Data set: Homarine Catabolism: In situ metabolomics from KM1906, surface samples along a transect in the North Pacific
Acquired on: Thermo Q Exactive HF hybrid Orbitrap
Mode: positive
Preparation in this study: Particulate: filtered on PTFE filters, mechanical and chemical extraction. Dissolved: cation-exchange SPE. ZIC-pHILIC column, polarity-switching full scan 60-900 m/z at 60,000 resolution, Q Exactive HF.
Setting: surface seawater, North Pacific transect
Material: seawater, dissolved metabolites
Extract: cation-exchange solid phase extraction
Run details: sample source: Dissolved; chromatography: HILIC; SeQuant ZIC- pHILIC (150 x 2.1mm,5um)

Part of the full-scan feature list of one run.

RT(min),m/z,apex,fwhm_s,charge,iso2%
20.31,522.872,1.9e4,34,-,-
20.31,99.081,1.7e4,15,-,-
20.31,125.090,1.7e4,21,-,-
20.32,506.852,2.1e4,37,-,-
20.32,381.880,2.1e4,18,-,-
20.32,217.950,1.9e4,78,-,-
20.34,457.879,2.8e4,93,-,-
20.34,135.067,1.7e4,35,-,-
20.38,91.030,2.1e4,55,-,-
20.43,170.154,1.7e4,129,-,-
20.43,370.982,1.7e4,79,-,-
20.49,424.264,1.6e4,11,-,-
20.51,213.077,2.0e4,41,-,-
20.52,130.958,1.6e4,50,-,-
20.54,137.057,1.6e4,15,-,-
20.55,159.022,1.6e4,14,-,-
20.59,108.045,1.9e4,35,-,-
20.62,316.188,1.8e4,40,-,-
20.63,340.882,2.1e4,57,-,-
20.63,70.041,1.7e4,16,-,-
20.65,227.246,1.6e4,31,-,-
20.66,195.122,1.6e4,35,-,-
20.68,105.070,1.6e4,16,-,-
20.76,380.899,2.1e4,41,-,-
20.77,289.248,1.7e4,34,-,-
20.82,184.170,2.1e4,40,-,-
20.82,233.122,1.7e4,35,-,-
20.82,198.950,1.7e4,36,-,-
20.82,166.050,1.7e4,18,-,-
20.83,336.326,1.6e4,9,-,-
20.85,173.081,2.0e4,31,-,-
20.85,314.886,1.7e4,87,-,-
20.93,136.950,6.2e4,162,-,-
20.94,265.177,1.9e4,38,-,-
20.96,209.153,1.6e4,34,-,-
20.99,146.926,2.0e4,13,-,-
21.01,136.022,1.0e5,75,-,-
21.05,93.045,1.7e4,16,-,-
21.12,313.996,2.0e4,42,-,-
21.12,380.858,2.0e4,8,-,-
